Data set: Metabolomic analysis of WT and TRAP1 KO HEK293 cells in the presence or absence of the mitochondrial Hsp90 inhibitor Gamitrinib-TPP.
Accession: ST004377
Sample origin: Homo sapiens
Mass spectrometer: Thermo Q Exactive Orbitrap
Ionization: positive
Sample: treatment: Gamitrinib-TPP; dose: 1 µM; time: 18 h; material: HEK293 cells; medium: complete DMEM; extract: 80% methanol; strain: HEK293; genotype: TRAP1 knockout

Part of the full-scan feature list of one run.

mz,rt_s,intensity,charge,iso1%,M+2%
358.164,647,3.7e5,-,-,-
169.058,649,4.0e7,1,6,-
132.077,649,1.3e7,-,-,-
185.032,649,6.6e6,1,6,8
114.091,649,2.4e6,-,-,-
147.069,649,2.3e6,-,-,-
151.047,649,2.1e6,-,-,-
315.127,649,2.0e6,-,-,-
86.096,649,1.8e6,1,8,-
147.086,649,1.4e6,-,-,-
130.043,649,8.7e5,-,-,-
337.109,649,8.5e5,-,-,-
147.091,649,5.8e5,-,-,-
130.058,649,5.8e5,-,-,-
114.066,649,4.9e5,-,-,-
338.037,649,4.5e5,-,-,-
130.062,649,3.2e5,-,-,-
506.087,649,2.8e5,-,-,-
193.058,649,2.7e5,-,-,-
90.055,650,4.7e6,1,6,-
152.031,650,1.3e6,-,-,-
147.065,650,7.5e5,-,-,-
316.126,650,5.0e5,-,-,-
147.060,650,4.7e5,-,-,-
361.182,650,3.9e5,-,-,-
133.061,651,4.6e6,-,-,-
359.091,651,8.4e5,-,-,-
527.142,651,3.9e5,-,-,-
147.124,651,3.6e5,-,-,-
505.161,651,2.8e5,-,-,-
149.077,651,2.7e5,-,-,-
191.040,652,3.9e6,1,6,-
158.154,652,1.2e6,-,-,-
207.014,652,6.7e5,-,-,-
273.108,652,4.7e5,-,-,-
213.098,652,3.5e5,-,-,-
170.058,654,9.7e6,1,5,-
155.042,654,1.2e6,1,11,-
248.035,654,1.1e6,-,-,-
318.129,655,1.5e6,1,15,-
81.045,655,9.9e5,-,-,-
291.118,655,9.9e5,1,11,-
192.040,655,4.5e5,-,-,-
234.077,655,4.2e5,-,-,-
178.059,655,4.0e5,-,-,-
80.948,655,3.5e5,-,-,-
248.999,655,3.5e5,-,-,-
86.060,655,2.6e5,-,-,-
309.129,656,1.8e7,1,12,2
133.061,656,9.0e6,1,5,1
76.039,656,6.8e6,1,3,-
155.043,656,2.1e6,1,6,-
177.025,656,1.1e6,-,-,-
284.080,656,7.8e5,1,13,-
117.066,656,6.1e5,-,-,-
118.086,657,3.6e6,1,6,-
104.071,657,2.5e6,1,4,-
86.096,657,1.7e6,-,-,-
124.087,657,9.7e5,-,-,-
125.071,657,7.9e5,-,-,-
304.096,657,5.2e5,1,10,-
158.165,657,2.9e5,-,-,-
100.076,657,2.7e5,-,-,-
132.077,661,2.4e6,-,-,-
686.098,661,5.2e5,1,24,-
664.116,663,2.4e6,1,25,6
347.085,664,1.1e6,1,12,7
331.111,666,8.9e6,1,12,2
353.093,666,3.9e5,1,13,-
227.114,667,7.2e5,1,11,-
105.042,669,5.5e5,-,-,-
216.063,671,2.6e5,1,6,-
106.050,673,3.8e6,1,3,1
150.014,673,7.1e5,1,5,-
272.080,673,4.4e5,1,10,5
260.074,675,2.5e6,1,9,2
198.085,676,7.5e5,1,6,-
238.092,677,8.8e5,1,10,2
176.103,680,3.1e6,1,7,1
159.076,680,8.9e5,1,6,-
352.054,680,5.1e5,1,10,4
252.108,680,4.4e5,1,11,-
666.132,680,4.0e5,1,26,-
268.102,681,7.0e5,1,9,-
290.085,681,4.2e5,-,-,-
317.095,681,3.0e5,1,11,-
659.139,682,2.6e5,1,27,8
83.060,683,2.1e6,-,-,-
124.087,683,6.2e5,-,-,-
185.071,686,3.3e5,-,-,-
233.059,686,2.9e5,-,-,-
308.091,687,7.4e7,1,11,4
615.175,687,1.4e6,1,22,9
179.048,687,6.2e5,1,4,-
637.157,688,8.8e5,-,-,-
427.106,688,3.6e5,1,22,-
367.139,689,5.5e6,1,11,2
491.157,689,2.7e6,1,15,4
308.076,689,5.3e5,-,-,-
513.139,690,1.8e6,1,17,-
245.113,690,1.6e6,1,11,-
339.108,690,6.2e5,1,11,-
184.073,691,1.3e8,1,5,1
330.073,691,7.4e6,1,11,4
262.050,691,6.6e6,-,-,-
156.042,691,1.1e6,-,-,-
125.071,691,6.5e5,-,-,-
185.071,691,5.0e5,-,-,-
84.044,693,2.2e6,-,-,-
346.047,693,1.4e6,1,12,11
123.055,693,4.9e5,-,-,-
184.065,694,9.7e5,-,-,-
399.144,695,2.6e6,1,19,-
148.053,695,1.4e6,-,-,-
125.000,695,3.3e5,-,-,-
130.045,695,3.0e5,-,-,-
595.158,695,2.9e5,1,29,-
263.054,695,2.6e5,-,-,-
184.080,696,7.6e5,-,-,-
340.028,696,6.1e5,1,14,-
561.197,696,5.5e5,1,27,-
353.108,696,4.3e5,-,-,-
148.048,696,4.0e5,-,-,-
131.053,697,2.2e6,1,3,-
126.022,697,3.5e5,-,-,-
471.141,697,3.4e5,1,12,-
148.060,699,3.0e8,1,6,1
130.050,699,4.4e7,1,5,1
102.055,699,3.8e6,1,4,-
206.055,699,3.3e6,1,6,-
84.044,699,3.2e6,1,5,-
149.058,699,1.2e6,-,-,-
118.086,699,1.1e6,-,-,-
124.087,699,8.1e5,1,10,-
131.034,699,5.9e5,-,-,-
222.029,699,5.0e5,-,-,-
493.123,699,4.9e5,1,16,-
288.074,700,6.2e6,1,9,5
171.076,700,3.7e6,1,8,-
114.091,700,2.1e6,-,-,-
435.128,700,1.8e6,1,16,4
81.045,700,8.6e5,-,-,-
184.066,700,6.6e5,-,-,-
125.071,700,6.4e5,-,-,-
132.102,700,5.5e5,-,-,-
270.064,700,4.1e5,1,8,-
212.095,701,2.8e6,1,8,5
148.067,701,2.1e6,-,-,-
170.042,701,5.6e5,1,10,-
295.113,701,5.2e5,1,16,-
148.070,701,5.0e5,-,-,-
148.072,701,3.5e5,-,-,-
126.022,701,3.4e5,-,-,-
130.055,701,3.2e5,-,-,-
332.095,701,2.9e5,-,-,-
310.113,701,2.8e5,-,-,-
284.032,701,2.6e5,-,-,-
83.060,702,2.0e6,-,-,-
310.056,702,1.4e6,1,9,5
125.071,703,6.5e5,-,-,-
332.038,703,4.8e5,1,11,-
192.024,706,1.1e6,1,5,-
231.097,706,4.2e5,1,9,-
162.076,707,1.4e6,1,7,-
285.119,712,2.7e5,1,11,-
134.045,713,5.2e6,1,5,1
178.009,713,7.2e5,1,5,-
190.071,717,3.2e5,-,-,-
255.059,717,2.8e5,1,8,-
234.077,719,3.9e5,1,8,5
228.027,719,3.1e5,1,8,8
212.053,721,3.1e6,1,7,1
470.144,721,1.2e6,1,19,3
105.042,721,6.7e5,1,5,-
310.113,722,2.2e6,1,13,2
332.095,722,3.5e5,1,11,-
292.102,722,3.3e5,1,11,-
244.079,722,3.2e5,1,8,-
492.126,722,2.8e5,-,-,-
203.053,724,4.6e5,1,7,-
169.058,726,3.7e5,-,-,-
128.954,728,2.7e5,-,-,-
220.019,735,1.0e6,1,6,-
242.077,736,3.1e5,1,10,-
276.119,736,3.1e5,1,10,-
198.037,737,1.5e6,1,6,1
245.057,737,1.4e6,1,8,4
261.030,737,2.8e5,-,-,-
104.071,739,7.6e5,-,-,-
445.060,742,1.0e6,1,10,3
492.125,742,3.1e5,1,16,-
223.074,743,1.1e7,1,7,5
234.025,743,1.8e6,1,5,-
656.096,743,4.3e5,1,15,7
184.073,745,6.8e6,1,5,-
434.110,745,8.0e5,1,11,4
216.014,745,5.8e5,1,5,-
212.043,746,5.5e7,1,5,1
423.078,746,3.8e6,1,8,3
470.143,746,2.0e6,1,18,2
634.114,746,8.5e5,1,17,4
134.027,746,3.1e5,-,-,-
845.150,746,2.7e5,1,21,-
195.016,746,2.5e5,-,-,-
132.077,747,3.2e6,1,4,-
262.050,747,8.9e5,-,-,-
213.040,747,6.0e5,-,-,-
290.020,747,3.0e5,-,-,-
114.066,747,2.9e5,-,-,-
337.171,750,3.5e6,1,13,2
309.165,751,9.9e5,1,13,2
81.045,751,7.0e5,-,-,-
263.123,752,4.0e5,1,13,-
428.036,754,8.7e5,-,-,-
625.115,754,6.7e5,1,19,5
608.088,756,2.0e6,1,18,6
385.127,756,8.8e5,1,15,4
630.070,756,4.3e5,1,21,6
204.087,761,5.6e6,1,9,1
186.076,761,1.6e6,1,8,-
138.055,761,8.6e5,1,8,-
144.065,761,3.1e5,1,7,-
416.860,767,9.9e5,1,5,2
438.842,767,8.6e5,1,5,2
433.887,767,6.1e5,-,-,-
336.894,767,4.5e5,1,5,-
191.066,767,2.6e5,1,7,-
192.032,768,7.0e5,1,7,5
243.026,774,4.1e5,1,7,-
148.060,776,3.4e7,1,6,-
147.076,776,1.2e7,1,6,-
132.077,776,1.2e7,1,4,-
130.050,776,1.0e7,1,5,-
212.043,776,5.3e6,1,4,-
184.073,776,4.9e6,1,5,-
118.086,776,1.6e6,-,-,-
126.022,776,9.5e5,-,-,-
124.087,776,7.1e5,-,-,-
125.071,776,5.9e5,-,-,-
134.045,776,5.2e5,-,-,-
102.055,776,5.2e5,-,-,-
84.044,776,5.1e5,-,-,-
309.129,776,4.6e5,-,-,-
171.076,776,4.2e5,-,-,-
310.113,776,3.6e5,-,-,-
90.055,776,2.9e5,-,-,-
234.025,776,2.8e5,-,-,-
330.073,776,2.7e5,-,-,-
106.050,776,2.6e5,-,-,-
144.982,776,2.6e5,-,-,-
148.060,783,1.1e7,1,6,-
147.076,783,4.7e6,1,6,-
132.077,783,3.5e6,1,5,-
130.050,783,2.9e6,1,4,-
171.076,783,3.3e5,-,-,-
358.876,788,2.7e5,-,-,-
310.113,794,4.6e6,1,12,2
292.102,794,3.1e5,1,13,-
148.060,796,6.1e6,1,6,-
147.076,796,2.7e6,1,6,-
130.050,796,2.5e6,1,5,-
132.077,796,2.4e6,1,4,-
212.043,796,5.8e5,-,-,-
186.016,797,3.6e5,-,-,-
148.060,807,2.1e6,1,5,-
584.089,811,5.1e5,1,19,5
405.009,811,2.8e5,1,11,-
508.003,815,6.3e6,1,12,3
529.987,815,7.8e5,1,10,3
570.999,815,6.9e5,1,27,16
525.029,815,3.8e5,1,13,4
181.028,816,5.0e5,1,7,-
222.055,816,3.3e5,1,9,-
247.094,819,4.6e5,1,10,-
81.045,820,5.7e5,-,-,-
422.036,820,2.6e5,1,10,-
148.060,821,1.1e6,-,-,-
136.062,821,9.5e5,1,6,-
277.103,825,4.2e5,1,11,-
176.038,837,3.7e5,1,8,4
274.014,840,8.8e5,1,7,5
203.150,844,5.3e5,-,-,-
83.060,845,9.0e5,-,-,-
613.159,846,2.8e6,1,26,10
81.045,846,5.4e5,-,-,-
635.141,846,4.8e5,1,23,10
148.060,861,8.6e5,1,5,-
277.103,861,3.0e5,1,11,-
305.098,863,2.0e6,1,12,2
327.080,863,1.8e6,1,12,2
81.045,863,5.7e5,-,-,-
343.054,865,2.9e5,1,12,7
263.087,871,9.4e5,1,10,1
189.160,872,3.3e5,1,10,-
249.072,878,3.9e5,1,10,-
83.060,879,7.8e5,-,-,-
83.060,886,8.1e5,-,-,-
142.939,886,3.0e5,-,-,-
123.055,887,3.5e5,-,-,-
484.975,890,5.7e5,1,11,3
502.002,891,1.3e6,1,10,3
506.958,891,3.9e5,1,11,4
123.055,900,3.4e5,-,-,-
483.992,905,6.3e5,1,11,-
133.097,913,1.1e6,1,6,-
142.948,937,6.1e5,-,-,-
123.055,946,3.7e5,-,-,-
83.060,950,8.0e5,-,-,-
523.998,951,4.3e5,1,12,4
123.055,962,3.5e5,-,-,-
130.086,986,3.1e6,1,6,-
148.116,986,8.4e5,1,2,-
169.095,986,3.8e5,1,6,-
147.113,987,1.1e7,1,0,1
191.077,988,3.5e5,-,-,-
164.930,1009,2.6e5,-,-,-
158.154,1011,1.1e6,-,-,-
102.128,1011,3.0e5,-,-,-
83.060,1016,7.6e5,-,-,-
175.119,1020,2.6e7,1,7,-
176.116,1020,3.8e5,-,-,-
197.101,1020,3.6e5,1,8,-
130.097,1020,2.8e5,1,6,-
123.055,1023,4.0e5,-,-,-
322.077,1046,2.1e6,1,12,2
366.041,1046,2.7e5,1,13,-
344.059,1047,1.7e6,1,12,2
123.055,1068,3.6e5,-,-,-
123.055,1080,3.6e5,-,-,-
123.055,1104,3.5e5,-,-,-
123.055,1113,3.9e5,-,-,-
227.061,1130,2.9e5,-,-,-
128.954,1134,4.5e5,-,-,-
123.055,1134,3.5e5,-,-,-
104.992,1236,3.5e5,-,-,-
165.051,1236,3.3e5,1,4,15
124.087,1237,3.5e5,1,9,-
371.316,1241,5.0e5,1,25,3
388.342,1241,3.1e5,1,24,-
371.316,1254,2.8e5,-,-,-
84.081,1276,7.0e5,-,-,-
114.091,1277,6.3e5,-,-,-
98.071,1278,1.3e7,-,-,-
223.064,1278,4.2e6,1,4,9
297.082,1278,4.1e6,-,-,-
82.053,1278,2.4e6,-,-,-
87.080,1278,2.4e6,-,-,-
71.086,1278,2.2e6,-,-,-
371.315,1278,2.2e6,-,-,-
98.096,1278,2.0e6,-,-,-
99.055,1278,1.5e6,-,-,-
73.047,1278,9.6e5,-,-,-
299.062,1278,8.2e5,-,-,-
194.129,1278,7.5e5,1,7,-
298.081,1278,6.8e5,-,-,-
299.079,1278,5.5e5,1,12,-
224.063,1278,5.0e5,1,9,-
322.078,1278,4.7e5,-,-,-
102.055,1278,4.1e5,-,-,-
73.065,1278,4.0e5,-,-,-
220.181,1278,3.9e5,1,14,-
225.043,1278,3.0e5,-,-,-
391.284,1278,3.0e5,-,-,-
176.118,1278,2.8e5,-,-,-
129.127,1279,2.4e6,-,-,-
112.112,1279,1.0e6,-,-,-
115.073,1279,6.1e5,-,-,-
104.071,1282,8.4e6,-,-,-
120.066,1282,3.5e6,-,-,-
118.050,1282,3.4e6,-,-,-
117.066,1282,2.9e6,-,-,-
101.071,1282,2.5e6,-,-,-
89.071,1282,2.1e6,-,-,-
145.097,1282,2.1e6,-,-,-
103.050,1282,1.8e6,-,-,-
85.076,1282,1.8e6,-,-,-
103.087,1282,1.5e6,-,-,-
147.076,1282,1.5e6,-,-,-
87.092,1282,1.5e6,-,-,-
100.039,1282,1.3e6,-,-,-
88.076,1282,1.2e6,-,-,-
134.045,1282,1.2e6,-,-,-
161.092,1282,1.1e6,-,-,-
131.081,1282,1.1e6,-,-,-
143.081,1282,1.1e6,-,-,-
90.055,1282,1.1e6,-,-,-
87.055,1282,1.0e6,-,-,-
133.061,1282,1.0e6,-,-,-
113.071,1282,1.0e6,-,-,-
86.060,1282,9.1e5,-,-,-
76.039,1282,8.2e5,-,-,-
132.065,1282,8.2e5,-,-,-
74.060,1282,8.0e5,-,-,-
84.044,1282,7.8e5,-,-,-
146.081,1282,7.7e5,-,-,-
115.087,1282,7.5e5,-,-,-
119.082,1282,7.2e5,-,-,-
118.086,1282,6.4e5,-,-,-
75.055,1282,6.1e5,-,-,-
160.060,1282,6.0e5,-,-,-
